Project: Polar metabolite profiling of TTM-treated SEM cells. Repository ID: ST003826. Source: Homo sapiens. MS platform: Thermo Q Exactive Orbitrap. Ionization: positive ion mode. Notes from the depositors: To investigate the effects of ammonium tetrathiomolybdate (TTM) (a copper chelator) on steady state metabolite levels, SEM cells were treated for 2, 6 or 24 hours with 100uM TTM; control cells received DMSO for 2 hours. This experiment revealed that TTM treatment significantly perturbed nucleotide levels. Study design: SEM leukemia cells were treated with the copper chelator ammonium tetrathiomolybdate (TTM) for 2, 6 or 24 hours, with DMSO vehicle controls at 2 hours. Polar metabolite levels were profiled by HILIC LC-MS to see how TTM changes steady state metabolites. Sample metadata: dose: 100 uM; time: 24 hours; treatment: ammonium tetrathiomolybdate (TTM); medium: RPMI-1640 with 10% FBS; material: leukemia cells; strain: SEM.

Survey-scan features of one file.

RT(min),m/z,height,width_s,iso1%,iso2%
10.35,147.092,1.5e5,27,-,-
10.35,345.082,1.4e5,30,-,-
10.35,367.096,1.3e5,36,-,-
10.35,226.056,1.2e5,6,-,-
10.35,168.030,1.1e5,19,-,-
10.35,181.061,9.9e4,7,-,-
10.37,478.121,1.3e5,12,-,-
10.37,245.114,1.2e5,10,-,-
10.37,243.098,1.1e5,24,-,-
10.39,252.994,1.5e5,10,-,-
10.39,482.999,9.8e4,12,-,-
10.39,405.116,8.7e4,7,-,-
10.41,142.027,3.9e5,27,-,-
10.41,145.986,1.5e5,54,-,-
10.41,266.028,1.1e5,8,-,-
10.41,199.181,1.0e5,10,-,-
10.41,301.104,9.7e4,10,-,-
10.41,302.099,9.1e4,6,-,-
10.43,244.046,7.1e5,32,-,-
10.43,260.077,5.1e5,86,-,-
10.43,162.009,3.0e5,89,-,-
10.43,307.067,2.0e5,29,-,-
10.43,207.062,1.2e5,14,-,-
10.43,356.099,1.1e5,41,-,-
10.43,193.144,1.1e5,13,-,-
10.45,209.004,3.0e5,21,-,-
10.45,449.092,1.3e5,16,-,-
10.45,390.152,1.2e5,10,-,-
10.45,73.076,1.1e5,17,-,-
10.45,386.109,1.1e5,44,-,-
10.45,103.956,9.5e4,6,-,-
10.47,243.027,1.2e5,15,-,-
10.47,316.126,1.1e5,9,-,-
10.47,198.149,9.9e4,19,-,-
10.49,290.147,1.4e5,8,-,-
10.49,327.072,1.2e5,22,-,-
10.49,361.125,1.1e5,19,-,-
10.49,160.181,1.1e5,9,-,-
10.49,181.098,1.0e5,7,-,-
10.49,286.250,1.0e5,8,-,-
10.51,143.155,4.5e5,779,-,-
10.51,335.074,3.6e5,13,-,-
10.51,165.051,1.2e5,6,-,-
10.51,283.020,1.1e5,7,-,-
10.53,117.114,2.1e5,26,-,-
10.53,166.098,1.2e5,41,-,-
10.53,103.131,1.0e5,16,-,-
10.55,198.040,2.7e5,37,-,-
10.55,309.102,2.0e5,49,-,-
10.55,222.983,1.2e5,10,-,-
10.55,114.055,1.1e5,19,-,-
10.55,522.205,1.0e5,13,-,-
10.55,282.061,9.0e4,9,-,-
10.57,295.125,3.7e5,19,-,-
10.57,316.114,3.3e5,28,-,-
10.57,412.146,1.8e5,71,-,-
10.57,454.157,1.5e5,35,-,-
10.57,401.120,1.3e5,26,-,-
10.57,374.120,1.1e5,8,-,-
10.57,484.131,1.0e5,8,-,-
10.59,326.109,5.8e5,53,-,-
10.59,316.067,4.1e5,67,-,-
10.59,391.088,3.5e5,30,-,-
10.59,365.120,2.9e5,48,-,-
10.59,201.051,2.1e5,30,-,-
10.59,150.998,2.1e5,16,-,-
10.59,339.113,1.8e5,19,-,-
10.59,166.066,1.5e5,7,-,-
10.59,344.061,8.9e4,10,-,-
10.61,246.061,6.4e5,36,-,-
10.61,183.114,3.0e5,22,-,-
10.61,275.038,2.5e5,13,-,-
10.61,431.081,1.9e5,34,-,-
10.61,395.130,1.7e5,37,-,-
10.61,401.071,1.4e5,23,-,-
10.61,435.126,1.3e5,14,-,-
10.61,274.033,1.3e5,8,-,-
10.63,303.083,2.0e5,44,-,-
10.63,462.126,1.7e5,69,-,-
10.63,347.109,1.7e5,151,-,-
10.63,117.066,1.5e5,28,-,-
10.63,297.193,1.4e5,27,-,-
10.63,448.365,1.3e5,24,-,-
10.63,100.076,1.3e5,35,-,-
10.63,112.051,1.3e5,12,-,-
10.63,508.132,1.2e5,17,-,-
10.63,97.992,1.1e5,23,-,-
10.63,173.056,1.1e5,10,-,-
10.63,199.181,1.0e5,7,-,-
10.63,346.042,1.0e5,6,-,-
10.64,447.069,7.1e5,13,-,-
10.64,263.088,6.5e5,41,-,-
10.64,324.060,4.1e5,13,-,-
10.64,213.124,2.0e5,53,-,-
10.64,167.082,1.7e5,65,-,-
10.64,467.116,1.4e5,13,-,-
10.64,185.071,1.3e5,12,-,-
10.64,343.066,1.2e5,12,-,-
10.64,498.147,1.1e5,17,-,-
10.66,279.083,2.0e5,31,-,-
10.66,331.066,1.8e5,79,-,-
10.66,361.077,1.4e5,98,-,-
10.66,482.152,1.2e5,20,-,-
10.66,109.102,1.1e5,34,-,-
10.66,150.077,9.7e4,10,-,-
10.66,400.110,8.5e4,14,-,-
10.68,370.099,1.2e5,20,-,-
10.68,181.061,1.2e5,20,-,-
10.68,459.126,9.3e4,14,-,-
10.68,374.072,9.1e4,16,-,-
10.70,342.083,3.3e5,43,-,-
10.70,345.044,1.5e5,20,-,-
10.70,399.104,1.3e5,20,-,-
10.70,371.060,1.2e5,12,-,-
10.70,326.088,1.1e5,10,-,-
10.70,289.115,1.1e5,6,-,-
10.72,222.061,6.9e5,30,-,-
10.72,270.062,2.8e5,57,-,-
10.72,377.072,1.9e5,43,-,-
10.72,243.062,1.7e5,45,-,-
10.72,86.060,1.2e5,14,-,-
10.72,366.140,1.1e5,14,-,-
10.74,234.061,5.9e5,37,-,-
10.74,340.125,3.9e5,51,-,-
10.74,529.990,2.1e5,15,-,-
10.74,710.038,1.5e5,6,-,-
10.74,185.056,9.3e4,9,-,-
10.74,95.061,9.0e4,5,-,-
10.76,412.110,5.0e5,30,-,-
10.76,273.038,3.3e5,17,-,-
10.76,318.094,2.6e5,20,-,-
10.76,589.012,2.4e5,19,-,-
10.76,567.972,1.5e5,8,-,-
10.76,297.102,1.0e5,14,-,-
10.78,297.193,1.6e5,9,-,-
10.78,444.114,1.6e5,24,-,-
10.80,379.136,1.2e5,36,-,-
10.80,221.114,1.1e5,13,-,-
10.82,440.141,3.7e5,31,-,-
10.82,354.140,1.5e5,50,-,-
10.82,244.022,1.3e5,6,-,-
10.82,428.277,1.2e5,42,-,-
10.84,294.119,8.0e5,16,-,-
10.84,264.108,6.7e5,23,-,-
10.84,212.213,5.5e5,596,-,-
10.84,231.051,5.4e5,17,-,-
10.84,417.065,3.7e5,23,-,-
10.84,402.104,2.6e5,79,-,-
10.84,323.109,2.5e5,66,-,-
10.84,153.066,2.4e5,38,-,-
10.84,434.130,2.2e5,63,-,-
10.84,307.114,2.0e5,37,-,-
10.84,343.144,2.0e5,20,-,-
10.84,241.033,1.7e5,15,-,-
10.84,722.512,1.5e5,95,-,-
10.84,326.073,1.4e5,12,-,-
10.84,371.130,1.4e5,7,-,-
10.84,153.019,1.4e5,6,-,-
10.84,282.062,1.4e5,13,-,-
10.84,210.101,1.3e5,7,-,-
10.84,139.051,1.2e5,9,-,-
10.84,240.051,1.2e5,31,-,-
10.84,180.045,1.1e5,12,-,-
10.86,249.061,8.4e5,17,-,-
10.86,351.033,7.5e5,15,-,-
10.86,160.061,6.9e5,19,-,-
10.86,265.104,5.4e5,17,-,-
10.86,231.062,3.7e5,27,-,-
10.86,376.088,3.6e5,82,-,-
10.86,357.094,3.5e5,17,-,-
10.86,381.114,3.0e5,21,-,-
10.86,203.056,2.7e5,28,-,-
10.86,312.072,2.2e5,46,-,-
10.86,460.110,2.1e5,38,-,-
10.86,452.141,2.0e5,43,-,-
10.86,171.186,2.0e5,302,-,-
10.86,496.132,1.7e5,80,-,-
10.86,271.044,1.7e5,64,-,-
10.86,344.119,1.6e5,12,-,-
10.86,140.035,1.3e5,70,-,-
10.86,437.141,1.3e5,7,-,-
10.86,244.191,1.2e5,7,-,-
10.86,195.030,1.2e5,7,-,-
10.86,419.131,1.1e5,46,-,-
10.86,229.083,1.1e5,7,-,-
10.88,228.051,8.0e5,22,-,-
10.88,274.056,7.8e5,16,-,-
10.88,192.051,4.2e5,24,-,-
10.88,351.104,3.4e5,30,-,-
10.88,134.118,1.9e5,27,-,-
10.88,158.045,1.6e5,113,-,-
10.88,384.094,1.5e5,71,-,-
10.88,416.142,1.4e5,15,-,-
10.88,309.093,1.2e5,17,-,-
10.90,312.093,7.7e5,20,-,-
10.90,295.067,7.6e5,14,-,-
10.90,141.019,6.3e5,13,-,-
10.90,250.056,4.5e5,16,-,-
10.90,185.045,4.5e5,17,-,-
10.90,300.093,2.6e5,14,-,-
10.90,432.115,2.3e5,66,-,-
10.90,335.039,2.2e5,22,-,-
10.90,339.104,2.1e5,27,-,-
10.90,386.131,2.0e5,43,-,-
10.90,238.056,1.7e5,17,-,-
10.90,265.056,1.7e5,10,-,-
10.90,295.114,1.2e5,6,-,-
10.91,305.049,8.0e5,13,-,-
10.91,584.091,6.9e5,15,21,-
10.91,398.073,5.8e5,17,-,-
10.91,408.115,5.7e5,57,-,-
10.91,161.056,5.2e5,25,-,-
10.91,231.012,4.9e5,15,-,-
10.91,279.072,4.6e5,16,-,-
10.91,300.072,4.5e5,39,-,-
10.91,398.131,3.9e5,44,-,-
10.91,420.115,3.7e5,77,-,-
10.91,406.099,3.5e5,74,-,-
10.91,213.040,3.2e5,16,-,-
10.91,337.125,2.9e5,30,-,-
10.91,433.110,2.7e5,20,-,-
10.91,204.051,2.7e5,20,-,-
10.91,317.049,2.6e5,32,-,-
10.91,468.137,2.3e5,94,-,-
10.91,328.067,2.1e5,76,-,-
10.91,333.094,2.1e5,67,-,-
10.91,430.099,2.0e5,92,-,-
10.91,155.034,1.9e5,21,-,-
10.91,201.040,1.9e5,16,-,-
10.91,513.098,1.9e5,15,-,-
10.91,220.046,1.6e5,28,-,-
10.91,498.148,1.6e5,42,-,-
10.91,414.104,1.6e5,96,-,-
10.91,464.105,1.5e5,14,-,-
10.91,173.045,1.5e5,21,-,-
10.91,164.007,1.3e5,12,-,-
10.91,338.073,1.3e5,12,-,-
10.91,371.110,1.2e5,9,-,-
10.93,276.072,7.1e5,39,-,-
10.93,171.041,5.1e5,15,-,-
10.93,354.104,4.9e5,72,-,-
10.93,422.037,4.8e5,17,-,-
10.93,362.109,4.2e5,67,-,-
10.93,260.038,3.3e5,14,-,-
10.93,348.071,3.0e5,34,-,-
10.93,256.046,2.2e5,53,-,-
10.93,301.067,1.9e5,28,-,-
10.93,285.072,1.9e5,48,-,-
10.93,233.077,1.8e5,53,-,-
10.93,387.104,1.7e5,57,-,-
10.93,125.024,1.6e5,19,-,-
10.93,139.039,1.5e5,9,-,-
10.93,349.089,1.4e5,19,-,-
10.93,299.088,1.2e5,9,-,-
10.95,252.072,8.3e5,22,-,-
10.95,306.083,8.2e5,78,-,-
10.95,348.093,5.8e5,67,-,-
10.95,360.094,4.8e5,59,-,-
10.95,461.142,4.2e5,20,-,-
10.95,394.099,4.2e5,89,-,-
10.95,291.083,4.2e5,28,-,-
10.95,384.115,4.0e5,62,-,-
10.95,167.034,2.6e5,23,-,-
10.95,454.121,2.6e5,57,-,-
10.95,466.121,2.2e5,84,-,-
10.95,448.110,2.1e5,71,-,-
10.95,438.066,1.9e5,21,-,-
10.95,470.153,1.9e5,42,-,-
10.95,235.093,1.8e5,17,-,-
10.95,345.094,1.8e5,77,-,-
10.95,389.071,1.7e5,62,-,-
10.95,349.076,1.5e5,85,-,-
10.95,352.067,1.3e5,14,-,-
10.95,492.137,1.2e5,20,-,-
10.95,200.041,1.2e5,31,-,-
10.95,260.198,1.0e5,13,-,-
10.97,366.104,7.7e5,46,-,-
10.97,324.093,7.1e5,70,-,-
10.97,177.051,7.0e5,13,-,-
10.97,291.131,6.2e5,12,-,-
10.97,396.115,5.2e5,66,-,-
10.97,334.078,5.1e5,64,-,-
10.97,330.083,4.9e5,51,-,-
10.97,304.067,4.0e5,31,-,-
10.97,438.126,3.8e5,78,-,-
10.97,356.120,3.7e5,48,-,-
10.97,424.110,3.5e5,55,-,-
10.97,426.126,3.5e5,79,-,-
10.97,292.067,3.4e5,57,-,-
10.97,372.094,3.4e5,48,-,-
10.97,450.126,3.2e5,52,-,-
10.97,442.065,3.1e5,16,-,-
10.97,737.997,3.1e5,17,-,-
10.97,418.099,2.9e5,70,-,-
10.97,416.083,2.9e5,24,-,-
10.97,436.110,2.8e5,62,-,-
10.97,226.056,2.5e5,19,-,-
10.97,259.046,2.3e5,24,-,-
10.97,392.083,2.2e5,67,-,-
10.97,589.047,2.1e5,13,-,-
10.97,447.020,1.7e5,20,-,-
10.97,476.035,1.7e5,8,-,-
10.97,405.115,1.6e5,43,-,-
10.97,370.078,1.6e5,95,-,-
10.97,472.131,1.6e5,17,-,-
10.97,297.072,1.5e5,37,-,-
10.97,407.130,1.5e5,57,-,-
10.97,428.083,1.5e5,53,-,-
10.97,363.104,1.4e5,77,-,-
10.97,268.067,1.4e5,7,-,-
10.97,440.106,1.4e5,41,-,-
10.97,156.030,1.3e5,77,-,-
10.97,399.104,1.3e5,14,-,-
10.97,267.072,1.3e5,7,-,-
10.97,417.115,1.3e5,88,-,-
10.97,352.106,1.3e5,7,-,-
10.97,458.094,1.2e5,57,-,-
10.99,378.104,5.7e5,51,-,-
10.99,299.038,4.0e5,14,-,-
10.99,328.088,2.8e5,28,-,-
10.99,369.102,1.8e5,9,-,-
10.99,377.120,1.6e5,69,-,-
10.99,340.067,1.5e5,71,-,-
10.99,482.116,1.4e5,49,-,-
10.99,382.079,1.4e5,37,-,-
10.99,442.099,1.4e5,35,-,-
10.99,510.148,1.3e5,10,-,-
10.99,173.056,1.3e5,24,-,-
10.99,95.061,1.1e5,21,-,-
11.03,289.054,6.8e5,26,-,-
11.03,352.088,5.1e5,69,-,-
11.03,388.088,4.5e5,51,-,-
11.03,321.094,2.9e5,31,-,-
11.03,221.078,2.7e5,50,-,-
11.03,447.126,2.6e5,22,-,-
11.03,298.056,1.8e5,63,-,-
11.03,456.137,1.6e5,95,-,-
11.03,395.130,1.5e5,37,-,-
11.03,353.119,1.3e5,37,-,-
11.03,508.131,1.2e5,7,-,-
11.03,294.055,1.0e5,75,-,-
11.05,364.066,4.5e5,14,-,-
11.05,364.088,3.9e5,74,-,-
11.05,252.994,3.6e5,42,-,-
11.05,303.048,2.6e5,21,-,-
11.05,400.089,2.3e5,77,-,-
11.05,240.051,1.3e5,37,-,-
11.05,299.049,1.3e5,9,-,-
11.05,429.115,1.2e5,10,-,-
11.07,490.121,1.6e5,56,-,-
11.09,359.071,1.7e5,12,-,-
11.11,277.067,3.7e5,19,-,-
11.11,255.062,3.7e5,17,-,-
11.11,283.057,2.9e5,15,-,-
11.11,188.056,2.4e5,29,-,-
11.11,374.072,2.3e5,52,-,-
11.11,419.082,2.2e5,46,-,-
11.11,205.083,1.6e5,12,-,-
11.11,336.130,1.5e5,32,-,-
11.11,297.193,1.3e5,199,-,-
11.11,166.098,1.1e5,378,-,-
11.11,302.050,1.0e5,12,-,-
11.11,330.094,1.0e5,10,-,-
11.11,188.092,9.7e4,5,-,-
11.13,286.056,4.0e5,41,-,-
11.13,249.072,3.5e5,15,-,-
11.13,414.126,2.2e5,66,-,-
11.13,247.057,2.0e5,22,-,-
11.13,478.121,1.9e5,70,-,-
11.13,401.071,1.6e5,33,-,-
11.13,484.131,1.5e5,49,-,-
11.13,372.114,1.4e5,42,-,-
11.13,261.038,1.4e5,7,-,-
11.13,379.136,1.2e5,14,-,-
11.13,147.092,1.2e5,9,-,-
11.13,325.136,1.1e5,14,-,-
11.13,476.105,1.1e5,81,-,-
11.13,538.143,1.1e5,13,-,-
11.13,618.075,1.0e5,8,-,-
11.15,347.060,1.7e5,70,-,-
11.15,164.007,1.2e5,30,-,-
11.17,494.116,1.0e5,89,-,-
11.17,427.098,9.8e4,12,-,-
11.19,442.121,2.3e5,60,-,-
11.19,387.054,1.9e5,14,-,-
11.21,243.051,3.0e5,17,-,-
11.21,277.104,3.0e5,15,-,-
11.21,332.062,2.3e5,42,-,-
11.21,409.098,2.1e5,53,-,-
11.21,327.082,2.1e5,19,-,-
11.21,379.088,1.9e5,26,-,-
11.21,362.072,1.7e5,81,-,-
11.21,447.076,1.6e5,33,-,-
11.21,444.114,8.9e4,25,-,-
11.22,381.044,4.5e5,13,-,-
11.22,333.044,3.9e5,21,-,-
11.22,342.104,2.8e5,49,-,-
11.22,325.077,2.5e5,14,-,-
11.22,181.098,1.4e5,71,-,-
11.22,431.082,8.7e4,7,-,-
